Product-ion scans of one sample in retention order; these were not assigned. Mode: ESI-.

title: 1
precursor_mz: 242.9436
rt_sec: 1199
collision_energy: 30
mz: [68.994,87.055,112.984,113.034,115.050,127.050,129.066,146.960,148.956,159.124,170.093,174.955,187.120,215.115]
intensity: [4,12,17,8,14,4,6,14,7,14,5,33,63,100]

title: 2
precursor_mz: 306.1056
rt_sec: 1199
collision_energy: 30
mz: [61.987,223.246]
intensity: [100,7]

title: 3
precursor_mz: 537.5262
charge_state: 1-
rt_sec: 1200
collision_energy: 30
mz: [59.013,66.093,69.087,88.915,98.990,112.984,141.152,175.073,202.930,209.911,221.050,221.066,232.941,242.195,356.113,460.783,468.366,537.526]
intensity: [100,10,9,9,9,16,10,8,9,10,23,58,10,10,11,10,12,95]

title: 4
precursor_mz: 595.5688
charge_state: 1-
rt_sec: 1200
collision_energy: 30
mz: [51.933,72.992,75.008,77.956,78.075,91.021,93.017,129.827,160.810,263.126,270.939,595.566]
intensity: [13,22,39,12,14,40,14,16,15,14,15,100]

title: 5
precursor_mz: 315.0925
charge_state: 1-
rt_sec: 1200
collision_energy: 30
mz: [68.994,112.984]
intensity: [23,100]

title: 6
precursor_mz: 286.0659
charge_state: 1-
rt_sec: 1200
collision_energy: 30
mz: [68.994,106.985,112.984,217.979]
intensity: [20,6,100,5]

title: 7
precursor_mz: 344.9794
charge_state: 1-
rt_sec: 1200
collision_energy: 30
mz: [63.896,67.059,68.995,102.117,112.984,123.985,280.983,300.004]
intensity: [4,4,6,4,21,4,100,5]

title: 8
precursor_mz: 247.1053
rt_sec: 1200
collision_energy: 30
mz: [57.033,59.049,63.941,87.055,91.084,102.115,103.039,112.985,113.035,129.114,178.949,201.099,208.978,223.961]
intensity: [11,17,4,11,5,7,9,15,100,4,6,45,5,57]

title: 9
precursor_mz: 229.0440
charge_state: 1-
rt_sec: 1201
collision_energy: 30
mz: [68.994,112.984,196.915]
intensity: [28,100,6]

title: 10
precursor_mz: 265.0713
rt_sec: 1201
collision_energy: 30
mz: [61.987,96.959,112.984,128.009,129.012,170.947,229.094,262.327]
intensity: [12,16,100,14,12,25,32,11]

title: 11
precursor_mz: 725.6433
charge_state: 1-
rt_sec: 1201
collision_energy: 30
mz: [71.954,105.939,107.851,112.985,129.843,277.246,349.728,379.408,394.092,406.191,406.220,580.907,633.623]
intensity: [65,75,82,100,70,72,75,67,71,79,71,75,84]

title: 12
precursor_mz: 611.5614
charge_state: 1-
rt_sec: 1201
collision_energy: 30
mz: [91.021,93.017,112.985,220.758,220.772,342.728,591.556,611.561]
intensity: [7,100,5,17,17,4,8,79]

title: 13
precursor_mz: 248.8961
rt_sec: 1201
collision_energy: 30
mz: [112.984,154.973]
intensity: [84,100]

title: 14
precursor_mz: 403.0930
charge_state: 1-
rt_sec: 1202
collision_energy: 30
mz: [100.933,112.985,115.920,158.975]
intensity: [66,6,100,62]

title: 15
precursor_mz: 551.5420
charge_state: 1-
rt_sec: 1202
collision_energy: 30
mz: [59.013,78.095,92.004,133.889,180.980,215.098,220.940,505.537,551.541]
intensity: [50,9,9,8,8,8,67,13,100]

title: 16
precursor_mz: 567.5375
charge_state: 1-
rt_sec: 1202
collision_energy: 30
mz: [52.028,59.013,72.992,75.008,91.021,101.076,112.984,120.937,123.025,220.924,264.092,292.264,294.049,294.921,455.045,559.435,567.537]
intensity: [8,11,32,45,29,8,11,9,10,65,9,9,10,9,10,10,100]

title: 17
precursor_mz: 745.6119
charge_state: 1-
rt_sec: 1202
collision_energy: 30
mz: [94.971,96.071,103.952,114.101,118.886,125.960,148.882,165.795,225.869,228.041,256.026,267.242,283.164]
intensity: [90,88,93,89,92,97,84,87,90,97,100,99,93]

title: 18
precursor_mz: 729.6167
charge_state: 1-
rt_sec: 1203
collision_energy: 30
mz: [60.962,60.972,72.897,102.116,150.040,182.817,194.162,237.737,402.832,447.918,456.826,674.067]
intensity: [79,78,93,97,90,100,96,100,84,78,99,91]

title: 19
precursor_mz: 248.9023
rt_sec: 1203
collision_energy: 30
mz: [112.985,154.973]
intensity: [88,100]

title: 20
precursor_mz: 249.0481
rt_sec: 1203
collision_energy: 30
mz: [112.985,154.973,249.046]
intensity: [71,100,32]

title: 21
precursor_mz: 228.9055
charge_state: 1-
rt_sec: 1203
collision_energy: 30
mz: [68.995,112.985,196.916]
intensity: [24,100,5]

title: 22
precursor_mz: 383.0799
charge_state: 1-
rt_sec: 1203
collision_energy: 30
mz: [68.995,112.984,222.224,222.238]
intensity: [13,100,7,6]

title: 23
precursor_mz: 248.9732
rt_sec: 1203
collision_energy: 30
mz: [112.984,154.973,248.973]
intensity: [1,2,100]

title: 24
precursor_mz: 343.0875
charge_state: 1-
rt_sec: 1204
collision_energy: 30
mz: [68.994,112.984]
intensity: [21,100]

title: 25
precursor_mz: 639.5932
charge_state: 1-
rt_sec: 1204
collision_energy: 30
mz: [56.949,59.984,91.021,93.017,220.927,222.744,269.996,413.847,585.692,639.591]
intensity: [5,5,10,100,48,7,7,6,6,70]

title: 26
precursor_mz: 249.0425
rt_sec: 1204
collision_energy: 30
mz: [112.984,154.973]
intensity: [92,100]

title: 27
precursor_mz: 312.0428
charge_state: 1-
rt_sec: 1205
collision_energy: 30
mz: [68.995,112.985]
intensity: [15,100]

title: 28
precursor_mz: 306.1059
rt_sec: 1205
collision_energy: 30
mz: [61.987,221.158]
intensity: [100,10]

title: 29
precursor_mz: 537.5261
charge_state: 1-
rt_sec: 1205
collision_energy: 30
mz: [59.013,68.994,110.953,112.985,142.129,197.082,232.134,486.480,491.522,537.525]
intensity: [71,7,9,15,7,12,8,7,12,100]

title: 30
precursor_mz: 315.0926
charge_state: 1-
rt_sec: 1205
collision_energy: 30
mz: [68.995,112.984]
intensity: [23,100]

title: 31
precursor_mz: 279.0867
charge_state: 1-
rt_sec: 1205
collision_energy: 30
mz: [61.987,82.019,86.929,105.882,110.140,112.984,113.034,115.050,118.991,128.009,165.078,187.120,215.115,243.110,276.287]
intensity: [12,6,7,6,6,10,7,21,14,50,10,17,98,100,7]

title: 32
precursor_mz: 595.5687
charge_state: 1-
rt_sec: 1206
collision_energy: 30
mz: [72.992,75.008,87.104,87.901,91.021,211.137,211.798,220.809,220.825,314.351,358.771,595.569]
intensity: [35,45,13,12,36,13,14,40,97,14,14,100]

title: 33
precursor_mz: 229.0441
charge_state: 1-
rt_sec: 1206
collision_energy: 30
mz: [68.994,112.984,196.915]
intensity: [27,100,6]

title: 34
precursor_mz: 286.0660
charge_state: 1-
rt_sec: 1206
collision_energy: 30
mz: [68.994,106.985,112.984]
intensity: [25,4,100]

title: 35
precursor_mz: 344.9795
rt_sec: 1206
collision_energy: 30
mz: [60.040,68.994,74.915,112.985,144.075,187.061,190.817,280.983,300.236,314.275,321.903]
intensity: [4,11,5,28,5,5,5,100,5,6,6]

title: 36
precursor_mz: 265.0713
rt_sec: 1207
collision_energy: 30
mz: [56.980,62.950,62.973,112.984,128.009,132.879,170.947,177.044,190.061,229.094]
intensity: [11,14,14,100,16,21,28,14,12,16]

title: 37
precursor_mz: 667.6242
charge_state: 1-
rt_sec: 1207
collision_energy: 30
mz: [50.066,69.017,72.062,84.949,93.017,202.810,280.941,379.928,620.007,625.771,638.792,667.625]
intensity: [7,9,9,8,100,8,9,7,10,9,10,83]

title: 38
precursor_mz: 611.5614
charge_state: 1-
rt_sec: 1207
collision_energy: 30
mz: [67.951,91.021,93.017,224.785,591.552,611.561]
intensity: [5,5,100,11,7,81]

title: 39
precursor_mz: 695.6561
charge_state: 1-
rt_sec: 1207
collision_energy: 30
mz: [67.942,76.078,93.017,96.071,112.985,143.189,353.859,391.226,421.400,695.654]
intensity: [13,13,100,13,15,14,14,14,17,79]

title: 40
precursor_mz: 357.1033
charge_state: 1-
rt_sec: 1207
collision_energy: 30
mz: [68.994,112.984]
intensity: [25,100]

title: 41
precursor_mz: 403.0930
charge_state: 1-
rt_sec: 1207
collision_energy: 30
mz: [100.932,112.984,115.920,158.975]
intensity: [60,9,100,58]

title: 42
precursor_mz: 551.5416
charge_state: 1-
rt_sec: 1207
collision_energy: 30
mz: [59.013,87.044,91.021,112.985,177.199,248.943,299.036,301.707,357.227,505.535,551.541]
intensity: [48,11,13,11,10,13,11,13,12,14,100]

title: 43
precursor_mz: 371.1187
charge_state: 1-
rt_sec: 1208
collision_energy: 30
mz: [68.995,112.985,161.049,268.248,297.856]
intensity: [18,100,5,4,5]

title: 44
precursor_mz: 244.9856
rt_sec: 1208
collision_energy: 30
mz: [118.923,180.989]
intensity: [8,100]

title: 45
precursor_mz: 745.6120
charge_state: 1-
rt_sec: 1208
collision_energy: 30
mz: [112.984,136.988,200.779,225.252,233.156,299.798,334.073,554.899,623.892,651.355]
intensity: [53,50,50,100,54,50,56,48,51,62]

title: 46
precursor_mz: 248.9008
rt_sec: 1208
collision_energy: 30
mz: [112.984,154.973]
intensity: [69,100]

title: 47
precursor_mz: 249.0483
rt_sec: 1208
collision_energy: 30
mz: [112.984,154.973,249.046]
intensity: [87,100,35]

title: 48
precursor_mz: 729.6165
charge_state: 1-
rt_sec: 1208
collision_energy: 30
mz: [113.144,223.813,290.192,357.432,388.963,558.288,586.630]
intensity: [47,100,53,48,54,49,46]

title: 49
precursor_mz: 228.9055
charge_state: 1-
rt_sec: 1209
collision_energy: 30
mz: [68.994,112.984,196.915]
intensity: [26,100,4]

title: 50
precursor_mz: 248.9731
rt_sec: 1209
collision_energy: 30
mz: [112.984,154.973,248.973]
intensity: [1,2,100]

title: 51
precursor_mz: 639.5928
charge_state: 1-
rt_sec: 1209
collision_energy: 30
mz: [91.021,93.017,98.960,112.984,114.026,189.849,200.911,261.193,279.335,285.763,291.745,351.006,359.378,639.592]
intensity: [10,100,6,6,6,5,5,5,5,5,6,5,5,74]

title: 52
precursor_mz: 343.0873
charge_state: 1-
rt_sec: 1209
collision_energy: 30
mz: [68.994,112.984,220.932]
intensity: [23,100,17]

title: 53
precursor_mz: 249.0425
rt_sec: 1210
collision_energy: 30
mz: [112.984,154.973]
intensity: [85,100]

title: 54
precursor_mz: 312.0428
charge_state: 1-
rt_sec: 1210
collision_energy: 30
mz: [68.994,112.984,221.155]
intensity: [15,100,6]

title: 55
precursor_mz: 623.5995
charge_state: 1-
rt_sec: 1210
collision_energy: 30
mz: [72.992,75.008,91.021,112.984,296.145,318.992,536.454,587.969,623.602]
intensity: [33,22,43,44,20,21,20,22,100]

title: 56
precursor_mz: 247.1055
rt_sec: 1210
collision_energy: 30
mz: [54.932,57.033,58.976,59.049,81.968,83.883,87.055,100.052,103.039,112.984,113.034,131.170,201.099,223.961]
intensity: [6,9,6,14,5,5,15,5,10,9,100,6,43,55]

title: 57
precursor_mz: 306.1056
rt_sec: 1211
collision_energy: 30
mz: [61.987]
intensity: [100]

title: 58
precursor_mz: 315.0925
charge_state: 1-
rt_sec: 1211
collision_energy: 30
mz: [68.994,112.984]
intensity: [22,100]

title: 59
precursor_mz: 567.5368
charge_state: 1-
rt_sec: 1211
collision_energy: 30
mz: [72.992,74.990,75.008,91.021,97.100,98.024,220.824,220.838,296.101,511.605,518.114,567.536]
intensity: [43,14,32,28,17,13,47,68,14,15,16,100]

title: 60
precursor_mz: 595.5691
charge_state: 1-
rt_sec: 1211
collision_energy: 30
mz: [59.013,72.992,75.008,91.021,93.955,220.806,220.818,220.833,296.988,309.351,595.569]
intensity: [14,29,45,30,11,13,100,24,15,14,81]

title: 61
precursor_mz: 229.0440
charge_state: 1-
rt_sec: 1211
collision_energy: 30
mz: [68.994,112.984,196.915]
intensity: [27,100,5]

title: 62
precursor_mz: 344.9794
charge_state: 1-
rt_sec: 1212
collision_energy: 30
mz: [68.995,93.017,93.907,112.984,128.147,196.971,199.001,211.833,251.740,253.908,259.826,280.983]
intensity: [6,4,4,26,5,5,5,4,4,5,5,100]

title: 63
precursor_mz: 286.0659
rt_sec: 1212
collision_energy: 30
mz: [68.994,106.985,112.984,217.979]
intensity: [25,5,100,4]

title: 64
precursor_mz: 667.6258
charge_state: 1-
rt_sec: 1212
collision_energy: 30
mz: [52.951,91.021,93.017,108.033,116.062,148.119,173.189,195.941,224.801,224.813,397.325,484.217,554.757,617.647,667.622]
intensity: [7,12,100,10,9,9,10,11,10,27,10,10,10,10,71]

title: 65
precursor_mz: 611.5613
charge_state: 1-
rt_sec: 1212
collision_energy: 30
mz: [91.021,93.017,167.905,224.791,349.167,464.744,591.552,611.561]
intensity: [5,100,4,8,4,5,5,85]

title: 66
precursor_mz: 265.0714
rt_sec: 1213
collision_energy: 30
mz: [68.994,112.985,113.034,115.091,119.131,125.896,129.012,156.136,156.960,170.947,186.838,206.882,218.816,223.995,229.093]
intensity: [27,100,17,12,16,13,15,14,15,27,14,15,15,30,19]

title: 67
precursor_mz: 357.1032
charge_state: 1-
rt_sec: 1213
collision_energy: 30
mz: [68.994,112.984]
intensity: [22,100]

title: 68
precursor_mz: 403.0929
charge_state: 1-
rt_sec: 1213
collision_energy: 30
mz: [100.932,112.984,115.920,158.975]
intensity: [69,9,100,60]

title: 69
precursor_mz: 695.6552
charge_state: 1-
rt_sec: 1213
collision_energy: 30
mz: [93.001,93.017,112.985,166.101,446.866,447.460,457.043,470.200,523.815,631.849,648.302,695.656]
intensity: [13,100,19,13,13,13,16,14,13,13,14,60]

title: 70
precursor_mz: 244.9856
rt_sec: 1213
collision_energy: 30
mz: [118.923,180.989]
intensity: [12,100]

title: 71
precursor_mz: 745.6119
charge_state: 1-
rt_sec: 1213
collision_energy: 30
mz: [67.055,102.121,104.916,112.984,141.140,221.099,225.261,334.262,378.956,539.132,628.094,699.601]
intensity: [38,52,44,48,41,44,100,49,51,46,46,48]

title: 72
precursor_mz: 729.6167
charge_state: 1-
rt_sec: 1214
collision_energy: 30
mz: [58.902,311.025,338.383,573.346]
intensity: [100,90,89,100]

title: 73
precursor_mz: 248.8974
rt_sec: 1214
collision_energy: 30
mz: [112.984,154.973,248.899]
intensity: [83,100,32]

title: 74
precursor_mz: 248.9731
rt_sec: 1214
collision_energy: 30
mz: [112.984,154.973,222.241,248.973]
intensity: [1,2,1,100]

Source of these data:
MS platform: Thermo Q Exactive HF-X Orbitrap
Study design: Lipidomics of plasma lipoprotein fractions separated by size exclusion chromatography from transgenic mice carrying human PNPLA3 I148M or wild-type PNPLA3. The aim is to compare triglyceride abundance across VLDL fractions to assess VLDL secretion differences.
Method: reversed phase C30, polarity switching
Run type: pooled QC
This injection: material: Blood (plasma); chromatography: Reversed phase; Thermo Accucore C30 (150 x 2.1 mm, 2.6 µm); sample source: Plasma VLDL Fraction
Data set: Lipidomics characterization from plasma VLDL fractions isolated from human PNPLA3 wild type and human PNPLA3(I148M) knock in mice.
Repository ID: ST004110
